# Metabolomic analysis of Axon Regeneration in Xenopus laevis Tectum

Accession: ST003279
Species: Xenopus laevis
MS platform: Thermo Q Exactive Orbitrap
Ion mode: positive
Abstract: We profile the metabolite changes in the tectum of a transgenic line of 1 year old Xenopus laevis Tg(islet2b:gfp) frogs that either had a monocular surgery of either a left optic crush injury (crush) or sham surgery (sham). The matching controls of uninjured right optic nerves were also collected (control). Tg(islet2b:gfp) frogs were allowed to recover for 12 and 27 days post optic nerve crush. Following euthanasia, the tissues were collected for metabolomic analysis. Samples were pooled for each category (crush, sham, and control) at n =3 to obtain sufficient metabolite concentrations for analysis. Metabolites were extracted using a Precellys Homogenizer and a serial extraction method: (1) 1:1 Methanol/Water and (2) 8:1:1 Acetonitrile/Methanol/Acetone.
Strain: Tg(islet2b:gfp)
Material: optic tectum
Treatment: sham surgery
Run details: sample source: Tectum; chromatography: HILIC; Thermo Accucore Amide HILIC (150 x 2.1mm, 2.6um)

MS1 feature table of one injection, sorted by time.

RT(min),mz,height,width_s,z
13.22,353.1444,6.6e5,4,1
13.22,313.1976,6.0e5,4,1
13.22,296.2940,5.9e5,4,1
13.22,360.3614,5.4e5,4,1
13.22,130.1589,5.4e5,4,1
13.22,217.1042,5.3e5,4,-
13.22,215.1249,5.1e5,4,-
13.22,296.2424,5.1e5,4,1
13.22,153.1383,5.0e5,4,-
13.22,116.1070,4.9e5,4,1
13.22,240.1799,4.7e5,4,1
13.22,119.1179,4.3e5,4,-
13.22,196.2056,4.1e5,4,1
13.22,336.2735,3.9e5,4,1
13.22,308.2423,3.9e5,4,1
13.22,312.2888,3.7e5,4,1
13.22,111.0918,3.6e5,7,1
13.22,125.1072,3.6e5,4,-
13.22,193.1332,3.5e5,4,-
13.22,155.1442,3.3e5,4,-
13.22,277.1134,3.2e5,4,-
13.22,182.1900,3.1e5,4,1
13.22,139.1227,3.0e5,4,-
13.22,342.3358,2.8e5,4,1
13.22,576.4091,2.8e5,4,1
13.22,255.1560,2.8e5,4,1
13.22,532.3831,2.7e5,4,1
13.22,205.1906,2.7e5,4,-
13.22,346.3095,2.6e5,4,1
13.22,250.2007,2.6e5,4,1
13.22,251.1847,2.5e5,4,-
13.22,620.4353,2.4e5,5,1
13.22,305.1562,2.4e5,4,-
13.22,597.3383,2.3e5,4,1
13.22,270.2784,2.2e5,4,-
13.22,641.3647,2.1e5,5,1
13.22,261.1302,2.1e5,4,-
13.22,114.1278,2.1e5,4,-
13.22,280.2992,2.1e5,4,-
13.22,222.1695,2.1e5,5,-
